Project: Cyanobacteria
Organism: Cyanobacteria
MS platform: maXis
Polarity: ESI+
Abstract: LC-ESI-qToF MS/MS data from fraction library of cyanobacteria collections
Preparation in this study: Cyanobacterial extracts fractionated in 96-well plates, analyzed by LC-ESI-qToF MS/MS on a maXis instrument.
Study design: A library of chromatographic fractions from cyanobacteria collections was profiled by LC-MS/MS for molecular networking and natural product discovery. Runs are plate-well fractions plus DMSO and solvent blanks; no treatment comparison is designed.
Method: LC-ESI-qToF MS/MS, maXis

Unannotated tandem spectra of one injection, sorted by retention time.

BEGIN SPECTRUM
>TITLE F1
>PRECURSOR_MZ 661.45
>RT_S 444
#MZ | norm. int.
123.04 | 9
184.89 | 7
226.95 | 8
231.13 | 10
346.81 | 9
374.26 | 7
433.22 | 7
456.84 | 14
458.84 | 7
524.82 | 9
525.32 | 9
525.84 | 10
538.61 | 8
582.01 | 8
628.41 | 24
658.93 | 15
659.37 | 7
661.45 | 100
END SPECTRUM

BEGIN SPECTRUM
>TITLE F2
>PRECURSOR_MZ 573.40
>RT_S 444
#MZ | norm. int.
158.97 | 7
200.95 | 6
226.94 | 6
235.12 | 5
260.16 | 5
298.31 | 6
372.18 | 5
398.24 | 5
399.27 | 5
437.18 | 9
503.34 | 7
521.31 | 6
564.40 | 7
569.86 | 10
570.56 | 5
571.37 | 6
573.33 | 6
573.40 | 100
END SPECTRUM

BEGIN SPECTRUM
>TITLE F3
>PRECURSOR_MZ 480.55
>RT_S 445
#MZ | norm. int.
133.09 | 2
158.97 | 3
189.11 | 2
212.24 | 2
226.95 | 3
256.30 | 3
345.23 | 2
361.72 | 2
381.31 | 2
416.27 | 2
439.13 | 10
440.13 | 2
441.13 | 6
462.36 | 2
478.53 | 3
480.31 | 2
480.43 | 2
480.55 | 100
END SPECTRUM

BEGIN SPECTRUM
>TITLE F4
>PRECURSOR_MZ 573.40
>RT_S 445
#MZ | norm. int.
158.96 | 5
301.14 | 5
301.21 | 6
324.36 | 5
353.28 | 4
371.16 | 9
385.19 | 5
385.27 | 5
437.18 | 8
438.18 | 5
439.20 | 5
448.90 | 5
517.38 | 4
530.51 | 5
540.86 | 5
541.84 | 5
570.35 | 7
573.40 | 100
END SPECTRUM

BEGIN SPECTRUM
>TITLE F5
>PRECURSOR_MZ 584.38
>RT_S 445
#MZ | norm. int.
158.97 | 7
185.13 | 7
301.21 | 8
326.34 | 7
327.22 | 7
362.93 | 8
378.21 | 7
395.90 | 7
458.36 | 8
482.32 | 8
502.38 | 7
544.61 | 7
549.38 | 10
563.61 | 7
582.44 | 9
582.57 | 7
584.03 | 7
584.38 | 100
END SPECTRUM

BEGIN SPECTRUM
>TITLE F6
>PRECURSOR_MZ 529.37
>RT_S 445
#MZ | norm. int.
158.96 | 8
226.95 | 17
254.14 | 10
329.95 | 8
370.90 | 6
415.21 | 8
456.27 | 8
463.18 | 6
463.22 | 6
469.11 | 7
474.78 | 9
497.82 | 7
526.33 | 15
526.84 | 8
527.26 | 10
529.37 | 100
529.55 | 8
529.65 | 8
END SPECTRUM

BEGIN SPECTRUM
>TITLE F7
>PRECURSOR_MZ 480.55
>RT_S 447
#MZ | norm. int.
226.95 | 3
230.23 | 3
242.28 | 3
309.18 | 4
324.72 | 3
335.31 | 3
338.15 | 3
373.74 | 3
379.36 | 3
383.46 | 3
394.95 | 3
411.13 | 3
439.13 | 8
441.13 | 4
478.28 | 3
480.55 | 100
480.65 | 3
480.93 | 6
END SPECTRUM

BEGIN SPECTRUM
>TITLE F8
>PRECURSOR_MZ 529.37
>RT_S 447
#MZ | norm. int.
155.01 | 6
216.92 | 6
226.95 | 16
227.95 | 6
228.95 | 7
258.28 | 6
262.26 | 7
263.12 | 7
362.92 | 4
466.51 | 6
490.83 | 6
525.33 | 7
525.82 | 6
526.31 | 7
526.61 | 6
527.32 | 6
529.37 | 100
529.54 | 6
END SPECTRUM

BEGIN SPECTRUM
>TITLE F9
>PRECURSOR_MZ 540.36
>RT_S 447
#MZ | norm. int.
146.25 | 6
172.11 | 6
268.97 | 6
273.14 | 6
284.29 | 7
372.17 | 8
404.91 | 12
441.35 | 7
469.27 | 6
471.33 | 6
492.57 | 7
521.55 | 6
537.57 | 17
537.61 | 21
538.58 | 11
540.20 | 8
540.35 | 100
540.56 | 10
END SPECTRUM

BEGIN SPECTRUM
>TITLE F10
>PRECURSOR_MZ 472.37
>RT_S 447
#MZ | norm. int.
162.90 | 23
172.11 | 31
200.95 | 49
203.01 | 28
205.13 | 31
219.17 | 23
226.96 | 40
243.94 | 27
277.26 | 21
305.36 | 24
435.16 | 26
469.28 | 23
469.56 | 26
470.62 | 33
470.74 | 27
472.29 | 29
472.37 | 100
472.50 | 30
END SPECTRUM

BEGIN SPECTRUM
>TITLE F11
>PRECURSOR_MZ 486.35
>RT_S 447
#MZ | norm. int.
89.74 | 24
133.07 | 37
158.96 | 30
207.10 | 27
217.10 | 26
226.95 | 26
333.96 | 29
345.07 | 27
352.90 | 30
400.80 | 22
441.14 | 30
443.14 | 22
476.40 | 25
479.32 | 22
484.38 | 26
486.23 | 23
486.35 | 100
486.51 | 38
END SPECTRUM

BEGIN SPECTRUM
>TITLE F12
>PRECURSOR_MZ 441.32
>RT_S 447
#MZ | norm. int.
141.15 | 7
226.96 | 18
254.29 | 8
275.22 | 8
329.69 | 7
371.16 | 6
373.12 | 9
373.17 | 7
405.36 | 7
438.25 | 8
438.50 | 10
438.79 | 10
439.13 | 6
439.23 | 8
439.28 | 7
439.45 | 7
441.23 | 8
441.32 | 100
END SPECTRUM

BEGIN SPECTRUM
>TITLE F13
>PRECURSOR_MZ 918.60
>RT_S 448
#MZ | norm. int.
136.04 | 7
141.06 | 9
158.97 | 7
210.15 | 14
226.95 | 27
242.92 | 7
268.15 | 11
269.97 | 8
278.14 | 23
308.89 | 7
362.92 | 11
395.25 | 17
444.39 | 7
466.53 | 28
484.89 | 9
632.39 | 100
633.39 | 28
918.61 | 62
END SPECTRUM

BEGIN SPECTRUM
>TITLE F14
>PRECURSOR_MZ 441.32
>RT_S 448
#MZ | norm. int.
158.97 | 7
226.95 | 5
238.91 | 9
243.94 | 7
371.17 | 11
371.27 | 9
386.80 | 8
399.20 | 8
438.28 | 11
438.78 | 9
439.12 | 9
439.51 | 9
441.12 | 8
441.27 | 13
441.32 | 100
END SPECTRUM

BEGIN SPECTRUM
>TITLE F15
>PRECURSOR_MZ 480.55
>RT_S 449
#MZ | norm. int.
184.21 | 2
185.69 | 2
226.96 | 2
240.26 | 2
243.28 | 2
256.30 | 3
258.99 | 2
345.90 | 2
385.23 | 3
419.33 | 2
437.30 | 2
439.13 | 3
440.16 | 2
446.78 | 2
478.54 | 2
480.27 | 13
480.35 | 2
480.55 | 100
END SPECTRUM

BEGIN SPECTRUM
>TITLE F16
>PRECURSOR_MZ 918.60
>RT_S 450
#MZ | norm. int.
158.97 | 7
226.95 | 15
250.14 | 11
278.14 | 8
362.93 | 8
363.19 | 12
378.18 | 13
385.24 | 7
429.31 | 8
466.54 | 30
467.54 | 12
494.56 | 10
505.29 | 16
505.38 | 7
632.39 | 100
633.39 | 30
634.40 | 8
918.59 | 61
END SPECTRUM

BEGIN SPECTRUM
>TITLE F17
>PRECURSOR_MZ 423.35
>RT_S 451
#MZ | norm. int.
90.10 | 4
117.99 | 4
175.92 | 3
184.90 | 4
311.93 | 4
313.17 | 3
353.27 | 3
385.19 | 4
385.25 | 7
406.92 | 3
413.49 | 4
421.15 | 3
421.29 | 2
421.44 | 3
423.34 | 100
END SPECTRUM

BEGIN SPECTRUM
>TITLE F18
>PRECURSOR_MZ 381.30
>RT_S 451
#MZ | norm. int.
74.31 | 10
109.10 | 13
158.96 | 13
163.99 | 7
174.94 | 8
175.95 | 14
219.23 | 6
226.95 | 14
241.11 | 7
242.93 | 6
244.95 | 7
268.86 | 6
293.34 | 8
361.24 | 7
366.37 | 7
378.30 | 8
381.22 | 7
381.30 | 100
END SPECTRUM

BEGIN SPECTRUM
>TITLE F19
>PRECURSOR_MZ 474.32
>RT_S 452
#MZ | norm. int.
49.97 | 6
116.05 | 39
172.11 | 80
173.12 | 18
173.14 | 6
175.97 | 6
193.08 | 7
210.09 | 7
443.26 | 6
471.01 | 7
471.10 | 100
471.36 | 23
472.10 | 49
472.36 | 9
472.61 | 6
474.10 | 55
474.22 | 6
474.32 | 22
END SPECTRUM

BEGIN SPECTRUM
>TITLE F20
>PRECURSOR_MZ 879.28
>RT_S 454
#MZ | norm. int.
116.05 | 5
124.26 | 3
127.78 | 3
158.96 | 5
172.12 | 16
173.12 | 4
226.95 | 11
270.02 | 3
286.03 | 7
362.93 | 3
430.92 | 4
471.11 | 100
472.11 | 29
473.10 | 51
474.10 | 21
475.10 | 8
475.15 | 3
617.47 | 3
END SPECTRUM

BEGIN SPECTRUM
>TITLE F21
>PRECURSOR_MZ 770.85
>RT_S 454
#MZ | norm. int.
158.97 | 44
214.16 | 13
226.95 | 100
227.95 | 16
242.93 | 10
362.93 | 20
417.01 | 22
430.91 | 18
461.20 | 12
473.08 | 12
474.10 | 10
498.90 | 18
566.89 | 21
634.87 | 25
705.52 | 10
766.52 | 11
770.49 | 10
770.85 | 10
END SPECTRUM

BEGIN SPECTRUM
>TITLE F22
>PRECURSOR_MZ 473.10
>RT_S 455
#MZ | norm. int.
116.05 | 7
118.05 | 2
128.15 | 5
172.11 | 20
173.12 | 4
200.96 | 3
232.13 | 3
286.03 | 4
359.20 | 2
362.95 | 2
379.78 | 2
408.97 | 3
471.11 | 100
471.33 | 8
471.36 | 8
473.10 | 68
473.33 | 3
473.37 | 4
END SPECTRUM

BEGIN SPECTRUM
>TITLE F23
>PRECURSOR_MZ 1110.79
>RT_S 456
#MZ | norm. int.
129.99 | 7
171.12 | 10
226.95 | 20
242.93 | 10
355.34 | 9
362.93 | 18
430.91 | 24
471.10 | 100
516.97 | 7
566.89 | 11
634.88 | 15
838.81 | 11
839.85 | 10
927.78 | 8
974.82 | 14
976.83 | 12
1042.82 | 8
1055.80 | 7
END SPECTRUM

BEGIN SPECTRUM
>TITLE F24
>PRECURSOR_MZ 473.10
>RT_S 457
#MZ | norm. int.
116.05 | 14
158.97 | 6
172.11 | 27
173.11 | 10
174.11 | 5
186.11 | 5
226.96 | 5
251.05 | 5
343.86 | 5
395.15 | 5
404.97 | 5
425.45 | 6
470.03 | 5
471.10 | 100
471.17 | 5
471.37 | 21
473.10 | 58
473.49 | 7
END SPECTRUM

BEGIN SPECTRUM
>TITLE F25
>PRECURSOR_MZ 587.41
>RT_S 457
#MZ | norm. int.
132.99 | 6
158.96 | 7
226.96 | 9
244.94 | 6
272.89 | 7
380.94 | 7
381.29 | 8
386.18 | 7
455.13 | 6
496.55 | 7
545.55 | 6
559.76 | 8
562.86 | 7
584.19 | 6
584.37 | 7
584.87 | 13
587.41 | 100
587.55 | 16
END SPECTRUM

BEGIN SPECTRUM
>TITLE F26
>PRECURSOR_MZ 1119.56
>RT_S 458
#MZ | norm. int.
172.11 | 9
173.12 | 4
226.95 | 10
268.02 | 6
288.03 | 5
322.18 | 4
326.04 | 3
362.94 | 4
363.44 | 4
471.10 | 100
472.11 | 16
473.10 | 72
474.10 | 20
475.10 | 14
797.26 | 3
806.82 | 4
1054.84 | 4
1117.55 | 6
END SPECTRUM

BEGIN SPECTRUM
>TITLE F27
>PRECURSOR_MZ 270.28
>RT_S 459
#MZ | norm. int.
72.11 | 2
99.08 | 2
177.48 | 2
190.16 | 2
201.87 | 2
205.25 | 2
213.00 | 2
224.24 | 2
237.15 | 2
244.87 | 2
252.20 | 2
254.86 | 2
264.17 | 2
267.25 | 2
268.19 | 2
268.26 | 14
270.28 | 100
270.31 | 9
END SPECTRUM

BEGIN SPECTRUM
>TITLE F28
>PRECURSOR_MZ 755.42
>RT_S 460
#MZ | norm. int.
655.32 | 3
694.35 | 3
695.35 | 7
696.34 | 6
709.37 | 4
710.38 | 35
711.38 | 100
712.38 | 60
713.38 | 17
752.40 | 4
END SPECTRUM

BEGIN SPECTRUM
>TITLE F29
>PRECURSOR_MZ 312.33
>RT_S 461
#MZ | norm. int.
130.12 | 7
243.95 | 7
256.26 | 7
291.02 | 7
294.28 | 7
310.31 | 17
312.12 | 6
312.33 | 100
312.66 | 7
END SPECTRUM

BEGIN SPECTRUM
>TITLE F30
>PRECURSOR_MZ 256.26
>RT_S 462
#MZ | norm. int.
102.42 | 2
160.36 | 3
178.99 | 2
189.16 | 1
198.78 | 2
199.49 | 2
231.06 | 2
237.15 | 2
237.18 | 2
240.21 | 2
240.26 | 2
241.05 | 2
254.06 | 1
254.25 | 2
256.26 | 100
256.30 | 10
END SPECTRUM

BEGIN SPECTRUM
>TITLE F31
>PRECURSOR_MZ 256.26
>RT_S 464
#MZ | norm. int.
106.85 | 2
110.39 | 2
141.78 | 3
178.99 | 3
187.08 | 2
209.46 | 3
231.05 | 2
233.06 | 2
238.26 | 2
241.05 | 2
256.07 | 3
256.15 | 3
256.26 | 100
256.30 | 13
END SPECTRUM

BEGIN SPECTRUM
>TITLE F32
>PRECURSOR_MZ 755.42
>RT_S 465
#MZ | norm. int.
694.35 | 4
695.35 | 7
696.35 | 4
709.38 | 3
710.38 | 41
711.38 | 100
712.38 | 52
713.38 | 18
752.41 | 2
END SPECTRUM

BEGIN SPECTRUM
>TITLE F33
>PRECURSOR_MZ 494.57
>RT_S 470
#MZ | norm. int.
158.96 | 1
226.95 | 4
242.29 | 1
268.29 | 1
270.32 | 1
362.93 | 1
371.19 | 1
423.26 | 1
489.99 | 1
492.55 | 4
494.41 | 1
494.56 | 100
END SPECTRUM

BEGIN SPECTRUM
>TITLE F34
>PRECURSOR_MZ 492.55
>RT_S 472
#MZ | norm. int.
216.79 | 43
226.95 | 48
243.94 | 46
249.08 | 56
270.31 | 62
271.31 | 75
290.80 | 44
305.13 | 65
418.78 | 54
424.99 | 46
458.84 | 51
473.32 | 86
474.33 | 55
489.81 | 85
489.95 | 52
490.50 | 55
492.30 | 75
492.55 | 100
END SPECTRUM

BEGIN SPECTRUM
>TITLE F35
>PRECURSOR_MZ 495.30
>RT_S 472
#MZ | norm. int.
158.97 | 1
226.95 | 3
362.93 | 1
492.55 | 1
493.55 | 1
494.98 | 1
495.30 | 100
495.57 | 10
END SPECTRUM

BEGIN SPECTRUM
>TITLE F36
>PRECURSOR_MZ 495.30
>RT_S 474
#MZ | norm. int.
226.95 | 2
494.98 | 1
495.30 | 100
495.57 | 8
END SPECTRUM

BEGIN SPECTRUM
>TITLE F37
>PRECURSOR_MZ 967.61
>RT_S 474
#MZ | norm. int.
167.07 | 8
226.95 | 23
252.88 | 8
329.24 | 10
362.93 | 12
430.91 | 8
465.21 | 9
466.22 | 11
494.57 | 14
495.30 | 100
495.58 | 8
496.30 | 27
496.92 | 8
498.90 | 13
499.98 | 11
892.32 | 9
900.69 | 8
967.62 | 21
END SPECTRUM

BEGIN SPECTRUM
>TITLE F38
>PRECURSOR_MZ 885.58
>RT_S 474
#MZ | norm. int.
82.63 | 10
158.97 | 17
190.91 | 12
226.95 | 40
362.93 | 11
379.91 | 16
388.87 | 10
413.27 | 29
442.88 | 10
456.85 | 12
478.82 | 10
494.57 | 25
495.30 | 100
496.31 | 24
670.18 | 12
881.59 | 12
881.64 | 10
882.60 | 12
END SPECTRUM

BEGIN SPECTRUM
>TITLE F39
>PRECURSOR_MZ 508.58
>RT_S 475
#MZ | norm. int.
135.06 | 4
223.09 | 3
226.95 | 7
252.87 | 3
256.26 | 3
304.89 | 3
329.24 | 3
355.68 | 3
402.58 | 3
413.27 | 5
414.80 | 4
447.91 | 5
474.30 | 3
505.84 | 3
506.13 | 4
506.41 | 3
506.56 | 4
508.58 | 100
END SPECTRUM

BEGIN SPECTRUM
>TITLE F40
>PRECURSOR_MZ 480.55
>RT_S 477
#MZ | norm. int.
107.97 | 2
189.85 | 2
220.98 | 3
307.20 | 3
345.00 | 3
413.27 | 5
418.27 | 3
440.33 | 4
478.28 | 3
478.32 | 3
478.53 | 4
480.25 | 3
480.31 | 6
480.36 | 2
480.55 | 100
480.64 | 3
480.70 | 3
480.95 | 3
END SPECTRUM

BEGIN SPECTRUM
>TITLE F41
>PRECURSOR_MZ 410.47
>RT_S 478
#MZ | norm. int.
83.96 | 25
146.75 | 30
172.12 | 28
184.89 | 29
189.02 | 26
228.95 | 26
254.28 | 26
254.88 | 26
270.32 | 33
301.15 | 48
310.31 | 20
310.37 | 28
371.10 | 36
371.16 | 37
410.26 | 100
410.43 | 30
410.47 | 81
END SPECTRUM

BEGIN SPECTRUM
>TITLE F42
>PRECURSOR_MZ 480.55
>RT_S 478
#MZ | norm. int.
207.12 | 2
238.45 | 2
242.29 | 3
256.30 | 2
306.90 | 2
408.51 | 2
413.27 | 5
414.27 | 3
419.83 | 2
439.13 | 2
441.16 | 2
442.47 | 2
478.28 | 2
478.48 | 2
478.60 | 2
480.30 | 7
480.55 | 100
480.63 | 3
END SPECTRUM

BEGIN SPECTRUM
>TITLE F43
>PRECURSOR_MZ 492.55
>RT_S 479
#MZ | norm. int.
178.99 | 22
218.92 | 21
228.97 | 20
242.28 | 48
264.41 | 29
270.31 | 46
284.30 | 21
298.32 | 22
305.13 | 33
361.19 | 22
465.80 | 20
471.80 | 29
474.97 | 20
489.31 | 40
489.81 | 23
490.33 | 26
490.52 | 20
492.55 | 100
END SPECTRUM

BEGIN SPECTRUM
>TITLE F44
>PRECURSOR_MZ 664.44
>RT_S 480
#MZ | norm. int.
184.89 | 10
218.92 | 9
226.95 | 43
333.19 | 9
362.92 | 38
430.91 | 16
456.85 | 8
525.10 | 10
528.94 | 9
566.90 | 10
599.06 | 10
628.42 | 10
629.37 | 8
661.48 | 10
661.95 | 16
662.45 | 10
662.49 | 14
664.44 | 100
END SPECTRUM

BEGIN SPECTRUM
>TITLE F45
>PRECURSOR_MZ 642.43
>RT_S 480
#MZ | norm. int.
205.11 | 9
226.95 | 10
279.84 | 10
301.20 | 8
309.18 | 8
381.31 | 8
393.13 | 8
419.33 | 9
439.15 | 8
443.95 | 8
504.93 | 8
599.51 | 8
606.38 | 8
628.40 | 8
639.96 | 8
640.01 | 9
640.45 | 17
642.42 | 100
END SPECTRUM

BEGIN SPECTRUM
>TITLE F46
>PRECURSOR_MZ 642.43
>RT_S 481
#MZ | norm. int.
224.58 | 6
226.95 | 22
242.92 | 6
424.85 | 7
437.22 | 9
456.84 | 7
461.77 | 8
575.71 | 7
576.88 | 7
597.37 | 8
598.87 | 8
606.90 | 6
639.95 | 13
640.34 | 9
640.60 | 7
642.42 | 100
642.66 | 7
642.79 | 9
END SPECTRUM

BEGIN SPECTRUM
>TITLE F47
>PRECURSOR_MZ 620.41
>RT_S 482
#MZ | norm. int.
146.12 | 13
158.97 | 6
226.95 | 12
227.96 | 7
254.14 | 6
320.29 | 26
321.29 | 15
336.93 | 6
340.36 | 7
348.01 | 6
362.92 | 8
501.04 | 5
556.86 | 7
591.29 | 6
617.46 | 7
618.43 | 10
620.29 | 8
620.41 | 100
END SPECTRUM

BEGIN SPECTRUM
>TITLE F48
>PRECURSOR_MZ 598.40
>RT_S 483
#MZ | norm. int.
144.08 | 4
158.96 | 9
226.95 | 10
252.88 | 4
329.24 | 5
358.26 | 4
362.92 | 4
412.93 | 4
430.91 | 5
431.92 | 4
465.22 | 6
498.88 | 4
554.88 | 4
595.90 | 7
596.42 | 6
596.59 | 7
596.63 | 4
598.40 | 100
END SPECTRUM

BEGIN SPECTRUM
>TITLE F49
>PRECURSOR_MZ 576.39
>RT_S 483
#MZ | norm. int.
144.07 | 4
254.29 | 4
256.27 | 4
277.19 | 4
301.17 | 6
333.34 | 4
343.13 | 4
362.92 | 5
413.27 | 4
430.93 | 4
482.76 | 4
565.90 | 4
566.39 | 4
573.41 | 7
573.90 | 7
574.42 | 7
574.43 | 7
576.38 | 100
END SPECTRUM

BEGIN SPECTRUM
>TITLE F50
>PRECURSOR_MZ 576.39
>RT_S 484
#MZ | norm. int.
226.95 | 6
278.21 | 3
369.88 | 3
439.76 | 5
446.94 | 3
448.76 | 4
565.41 | 3
565.89 | 3
571.56 | 3
573.39 | 7
573.45 | 3
573.56 | 3
573.91 | 3
574.40 | 5
576.15 | 3
576.38 | 100
576.46 | 4
576.60 | 3
END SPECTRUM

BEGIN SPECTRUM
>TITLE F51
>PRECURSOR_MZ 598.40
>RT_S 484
#MZ | norm. int.
144.07 | 6
158.97 | 11
226.95 | 20
350.39 | 6
358.38 | 7
362.92 | 25
430.91 | 9
498.90 | 8
509.76 | 7
533.32 | 6
555.26 | 7
555.73 | 8
595.92 | 10
596.60 | 11
598.25 | 6
598.40 | 100
598.51 | 9
598.75 | 7
END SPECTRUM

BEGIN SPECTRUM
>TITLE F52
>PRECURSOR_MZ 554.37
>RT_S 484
#MZ | norm. int.
109.36 | 3
151.12 | 4
226.95 | 5
276.16 | 4
282.31 | 4
371.12 | 3
430.92 | 3
543.37 | 7
550.33 | 3
551.36 | 4
551.62 | 3
551.89 | 6
552.08 | 3
552.57 | 4
552.61 | 4
552.86 | 3
554.37 | 100
554.56 | 5
END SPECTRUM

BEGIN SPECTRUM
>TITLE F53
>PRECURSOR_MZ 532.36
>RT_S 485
#MZ | norm. int.
158.97 | 7
166.10 | 9
167.14 | 7
184.88 | 12
225.48 | 6
226.95 | 28
303.24 | 7
339.18 | 6
362.93 | 12
488.80 | 9
495.30 | 16
529.42 | 15
529.54 | 9
529.88 | 13
530.53 | 11
532.24 | 8
532.36 | 100
532.55 | 10
END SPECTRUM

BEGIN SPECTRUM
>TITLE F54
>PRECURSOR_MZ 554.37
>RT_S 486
#MZ | norm. int.
158.97 | 3
200.95 | 3
210.12 | 3
298.92 | 3
315.21 | 3
326.34 | 3
352.89 | 7
417.24 | 3
460.37 | 3
488.88 | 3
521.33 | 3
543.37 | 6
543.91 | 5
551.61 | 4
551.89 | 3
552.41 | 4
554.37 | 100
554.63 | 4
END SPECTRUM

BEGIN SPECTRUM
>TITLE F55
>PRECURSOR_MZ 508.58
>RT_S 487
#MZ | norm. int.
144.07 | 2
158.97 | 3
166.09 | 3
188.11 | 3
210.11 | 2
270.31 | 5
306.90 | 4
315.26 | 3
329.69 | 3
336.75 | 2
439.15 | 3
442.88 | 3
476.27 | 3
506.56 | 2
506.67 | 2
506.91 | 2
508.23 | 3
508.58 | 100
END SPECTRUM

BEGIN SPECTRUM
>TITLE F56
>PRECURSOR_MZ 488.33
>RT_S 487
#MZ | norm. int.
149.09 | 7
176.98 | 5
184.89 | 5
216.93 | 5
219.17 | 6
226.95 | 10
228.95 | 5
242.93 | 5
255.15 | 7
419.25 | 5
454.28 | 6
478.32 | 5
479.32 | 7
485.78 | 6
486.30 | 7
486.38 | 12
486.50 | 13
488.33 | 100
END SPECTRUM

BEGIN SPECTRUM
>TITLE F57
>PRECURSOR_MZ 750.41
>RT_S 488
#MZ | norm. int.
693.35 | 4
709.38 | 100
710.38 | 46
711.38 | 48
712.38 | 20
713.38 | 4
750.41 | 3
END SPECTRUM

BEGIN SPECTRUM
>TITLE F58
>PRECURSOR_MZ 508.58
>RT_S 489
#MZ | norm. int.
177.11 | 3
184.89 | 2
188.10 | 2
223.98 | 2
226.95 | 3
256.27 | 3
256.30 | 2
257.42 | 2
270.32 | 3
280.87 | 2
371.16 | 2
475.36 | 2
478.42 | 2
488.50 | 2
499.36 | 2
503.81 | 2
506.56 | 6
508.58 | 100
END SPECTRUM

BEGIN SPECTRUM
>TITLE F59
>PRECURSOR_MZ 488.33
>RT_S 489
#MZ | norm. int.
158.96 | 6
219.17 | 7
226.95 | 7
232.13 | 4
276.93 | 4
284.81 | 5
298.68 | 5
323.83 | 4
336.25 | 4
352.81 | 5
371.15 | 4
440.33 | 4
452.67 | 5
471.75 | 5
485.34 | 7
486.50 | 10
488.33 | 100
488.69 | 5
END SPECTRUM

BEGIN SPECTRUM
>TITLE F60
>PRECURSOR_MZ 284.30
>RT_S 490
#MZ | norm. int.
64.87 | 2
93.24 | 2
100.07 | 2
112.11 | 2
217.07 | 2
220.98 | 2
242.90 | 2
262.63 | 2
266.29 | 4
268.29 | 3
282.28 | 2
283.96 | 2
284.15 | 2
284.25 | 2
284.29 | 100
END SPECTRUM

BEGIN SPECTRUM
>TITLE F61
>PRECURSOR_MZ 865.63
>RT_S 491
#MZ | norm. int.
110.94 | 5
139.01 | 6
226.95 | 17
242.93 | 7
252.87 | 5
256.97 | 5
320.86 | 6
388.85 | 9
416.77 | 6
430.91 | 8
558.87 | 5
566.89 | 18
660.80 | 8
728.79 | 6
760.80 | 5
830.28 | 6
863.61 | 5
865.62 | 100
END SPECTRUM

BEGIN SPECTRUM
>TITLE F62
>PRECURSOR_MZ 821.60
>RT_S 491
#MZ | norm. int.
71.09 | 5
226.95 | 15
227.96 | 5
236.15 | 6
284.87 | 5
294.94 | 9
301.13 | 5
404.91 | 5
442.69 | 5
445.87 | 5
488.81 | 5
498.91 | 5
515.89 | 5
582.88 | 7
592.81 | 5
819.26 | 6
819.59 | 5
821.60 | 100
END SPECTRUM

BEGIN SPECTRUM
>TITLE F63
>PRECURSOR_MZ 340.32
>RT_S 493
#MZ | norm. int.
128.11 | 5
167.85 | 5
184.17 | 6
201.70 | 6
254.28 | 71
255.29 | 19
256.29 | 5
280.30 | 16
284.30 | 8
294.11 | 5
298.31 | 39
299.31 | 15
300.32 | 6
321.31 | 10
338.34 | 25
340.18 | 6
340.32 | 100
340.36 | 31
END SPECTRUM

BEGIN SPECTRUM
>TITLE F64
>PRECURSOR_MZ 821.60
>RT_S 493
#MZ | norm. int.
184.07 | 9
226.95 | 41
268.26 | 8
294.94 | 8
294.97 | 8
312.29 | 8
326.34 | 9
385.17 | 8
411.13 | 8
430.92 | 12
494.56 | 12
495.60 | 8
536.57 | 9
552.78 | 8
616.75 | 8
758.24 | 10
819.52 | 11
821.59 | 100
END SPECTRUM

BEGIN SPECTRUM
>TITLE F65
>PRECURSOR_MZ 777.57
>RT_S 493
#MZ | norm. int.
226.95 | 27
229.12 | 8
302.94 | 9
305.25 | 10
320.86 | 9
358.24 | 8
439.15 | 8
492.56 | 10
522.57 | 12
538.80 | 9
616.83 | 10
621.39 | 8
627.78 | 10
640.98 | 9
710.40 | 13
774.36 | 17
775.86 | 13
777.57 | 100
END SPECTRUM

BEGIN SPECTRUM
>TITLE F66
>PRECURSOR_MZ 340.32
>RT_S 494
#MZ | norm. int.
73.47 | 8
96.30 | 10
98.11 | 9
101.07 | 11
112.13 | 11
139.12 | 8
174.94 | 8
254.28 | 86
255.29 | 25
280.30 | 17
284.29 | 14
298.31 | 33
299.31 | 23
321.31 | 13
338.30 | 8
338.34 | 25
340.32 | 100
340.35 | 63
END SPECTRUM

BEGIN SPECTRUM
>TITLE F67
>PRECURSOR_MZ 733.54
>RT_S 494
#MZ | norm. int.
158.96 | 10
164.06 | 9
226.95 | 49
251.17 | 9
285.81 | 10
362.93 | 29
430.91 | 22
458.99 | 9
480.54 | 10
490.78 | 9
557.37 | 11
626.82 | 11
669.43 | 10
702.86 | 11
730.97 | 14
731.39 | 9
731.92 | 9
733.54 | 100
END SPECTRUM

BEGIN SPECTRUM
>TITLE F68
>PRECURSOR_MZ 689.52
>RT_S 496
#MZ | norm. int.
158.97 | 14
165.09 | 10
216.93 | 8
248.99 | 8
252.88 | 10
274.96 | 8
284.80 | 8
345.83 | 8
362.94 | 14
388.24 | 8
456.84 | 8
474.93 | 13
602.68 | 8
685.45 | 12
686.44 | 25
686.94 | 8
687.54 | 11
689.52 | 100
END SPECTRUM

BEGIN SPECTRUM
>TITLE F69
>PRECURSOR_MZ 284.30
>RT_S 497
#MZ | norm. int.
99.90 | 1
109.10 | 1
112.93 | 1
149.13 | 1
154.16 | 1
172.85 | 1
187.08 | 1
192.88 | 1
202.97 | 1
219.04 | 1
243.88 | 1
245.74 | 1
265.28 | 1
266.29 | 2
268.31 | 1
274.93 | 1
275.93 | 1
284.30 | 100
END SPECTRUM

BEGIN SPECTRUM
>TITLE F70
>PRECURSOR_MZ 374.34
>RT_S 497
#MZ | norm. int.
89.51 | 6
100.12 | 10
121.09 | 9
130.07 | 6
132.09 | 7
133.08 | 8
150.09 | 13
226.95 | 6
335.24 | 6
349.13 | 7
372.23 | 6
374.20 | 6
374.34 | 100
END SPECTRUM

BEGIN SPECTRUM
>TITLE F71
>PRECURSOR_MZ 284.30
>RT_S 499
#MZ | norm. int.
62.19 | 2
64.85 | 2
74.35 | 3
84.31 | 2
100.08 | 2
116.10 | 2
123.12 | 2
147.13 | 3
156.17 | 2
175.83 | 3
187.09 | 2
208.89 | 2
235.90 | 2
243.88 | 2
247.88 | 2
260.86 | 2
266.28 | 4
284.30 | 100
END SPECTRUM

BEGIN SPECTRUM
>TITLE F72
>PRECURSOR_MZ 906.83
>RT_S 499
#MZ | norm. int.
158.97 | 20
200.96 | 9
225.18 | 11
226.95 | 100
362.93 | 32
388.84 | 9
430.92 | 26
498.90 | 14
566.89 | 17
621.36 | 9
624.29 | 9
634.87 | 12
702.86 | 17
705.88 | 9
760.83 | 10
770.33 | 9
838.85 | 9
904.59 | 9
END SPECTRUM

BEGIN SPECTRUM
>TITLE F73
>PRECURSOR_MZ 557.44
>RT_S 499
#MZ | norm. int.
172.89 | 8
200.97 | 7
226.95 | 7
230.93 | 16
252.87 | 8
272.27 | 7
284.32 | 7
409.46 | 7
423.89 | 9
493.58 | 8
500.94 | 8
512.86 | 7
525.34 | 9
554.37 | 31
554.48 | 7
554.88 | 20
555.36 | 10
557.44 | 100
END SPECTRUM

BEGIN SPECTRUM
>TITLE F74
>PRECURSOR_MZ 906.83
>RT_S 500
#MZ | norm. int.
130.17 | 13
158.97 | 13
226.95 | 100
248.16 | 9
262.90 | 10
294.94 | 11
362.93 | 36
430.92 | 29
490.32 | 9
566.89 | 11
634.88 | 29
702.86 | 12
770.85 | 17
772.84 | 11
903.58 | 11
903.62 | 13
904.44 | 10
904.60 | 14
END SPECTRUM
